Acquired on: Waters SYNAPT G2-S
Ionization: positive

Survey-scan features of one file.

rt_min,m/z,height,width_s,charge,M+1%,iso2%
7.88,1098.406,1.3e5,6,-,-,-
7.88,935.558,1.2e5,3,-,-,-
7.88,982.373,1.2e5,5,-,-,-
7.88,1035.553,1.2e5,4,-,-,-
7.88,1166.938,1.1e5,5,-,-,-
7.88,1039.729,1.1e5,3,-,-,-
7.88,1034.673,9.7e4,4,-,-,-
7.88,1040.053,7.9e4,6,-,-,-
7.90,1168.188,2.8e5,6,1,61,-
7.90,1100.589,2.5e5,4,-,-,-
7.90,1099.407,1.9e5,5,-,-,-
7.90,1038.616,1.8e5,5,1,65,-
7.90,983.849,1.5e5,8,-,-,-
7.90,1099.490,1.5e5,7,3,99,-
7.90,934.957,1.4e5,7,-,-,-
7.90,983.002,1.4e5,11,-,-,-
7.90,984.586,1.4e5,6,-,-,-
7.90,1169.372,1.3e5,8,-,-,-
7.90,982.800,1.3e5,8,-,-,-
7.90,1166.383,1.2e5,7,2,121,-
7.90,1100.063,1.2e5,7,3,219,-
7.90,983.054,1.1e5,6,-,-,-
7.90,1035.783,1.1e5,6,-,-,-
7.90,1165.788,1.1e5,7,-,-,-
7.91,1037.390,2.0e5,7,-,-,-
7.91,1168.244,1.8e5,6,2,98,-
7.91,1100.533,1.3e5,11,-,-,-
7.91,1097.418,1.2e5,7,-,-,-
7.91,1169.687,1.1e5,6,-,-,-
7.91,1039.558,1.0e5,8,3,98,-
7.93,1169.328,1.9e5,8,-,-,-
7.93,1168.000,1.5e5,9,-,-,-
7.93,1100.650,9.1e4,9,-,-,-
7.93,982.682,8.7e4,9,-,-,-
7.96,1155.331,1.1e5,8,-,-,-
7.98,1174.626,1.0e5,6,-,-,-
8.00,1098.512,1.1e5,6,-,-,-
8.02,1168.856,6.0e4,11,-,-,-
8.07,1170.621,9.5e4,7,-,-,-
8.47,897.059,3.0e4,7,-,-,-
8.50,897.434,6.1e4,5,-,-,-
8.50,897.127,4.8e4,8,-,-,-
8.50,1010.025,4.7e4,8,-,-,-
8.52,279.090,7.5e3,11,-,-,-
8.60,1094.590,1.5e4,6,-,-,-
8.60,876.098,1.3e4,5,-,-,-
8.60,1122.442,1.0e4,6,-,-,-
8.60,918.113,8.7e3,5,-,-,-
8.62,314.167,6.5e4,8,1,17,-
8.62,746.871,2.9e4,9,2,80,-
8.62,746.620,1.9e4,10,2,137,-
8.62,1127.833,1.6e4,9,-,-,-
8.62,1122.113,1.5e4,10,-,-,-
8.62,843.072,1.4e4,10,3,133,-
8.62,1122.335,1.3e4,11,-,-,-
8.62,918.167,1.3e4,8,-,-,-
8.62,718.849,1.2e4,9,-,-,-
8.62,718.601,1.2e4,7,-,-,-
8.62,902.068,1.1e4,5,-,-,-
8.64,862.250,1.5e4,10,-,-,-
8.64,965.099,1.3e4,10,-,-,-
8.64,914.122,1.1e4,10,-,-,-
8.64,1016.516,1.1e4,7,-,-,-
8.64,1016.591,1.1e4,5,-,-,-
8.64,686.090,9.4e3,6,-,-,-
8.64,986.249,9.0e3,7,-,-,-
8.64,1186.037,8.9e3,9,-,-,-
8.64,889.653,8.5e3,6,-,-,-
8.66,1127.074,1.9e4,8,2,115,-
8.66,1016.653,1.8e4,9,-,-,-
8.66,1121.889,1.5e4,10,-,-,-
8.66,1138.371,1.4e4,8,-,-,-
8.66,1016.791,1.2e4,11,-,-,-
8.66,1020.353,1.0e4,4,-,-,-
8.66,874.535,9.2e3,11,-,-,-
8.67,1127.328,1.9e4,9,-,-,-
8.67,918.426,1.3e4,7,-,-,-
8.67,957.797,1.3e4,8,-,-,-
8.67,948.807,1.2e4,12,-,-,-
8.67,965.301,1.1e4,7,-,-,-
8.67,902.261,1.1e4,8,-,-,-
8.67,1021.371,1.1e4,9,-,-,-
8.67,1138.415,1.0e4,7,-,-,-
8.69,876.437,1.3e4,6,-,-,-
8.69,861.749,8.7e3,12,-,-,-
8.71,922.528,1.4e4,7,-,-,-
8.71,918.264,1.2e4,8,-,-,-
8.71,811.481,9.8e3,9,-,-,-
8.72,133.085,4.6e4,9,-,-,-
8.72,221.136,2.3e4,9,-,-,-
8.72,102.067,1.7e4,5,-,-,-
8.72,243.148,1.4e4,8,-,-,-
8.72,265.162,1.3e4,8,-,-,-
8.72,723.430,1.1e4,6,-,-,-
8.72,899.539,1.0e4,6,-,-,-
8.72,981.485,9.5e3,7,-,-,-
8.72,679.404,8.6e3,7,-,-,-
8.72,919.117,7.9e3,10,-,-,-
8.74,199.123,1.3e4,8,-,-,-
8.74,981.571,1.1e4,4,-,-,-
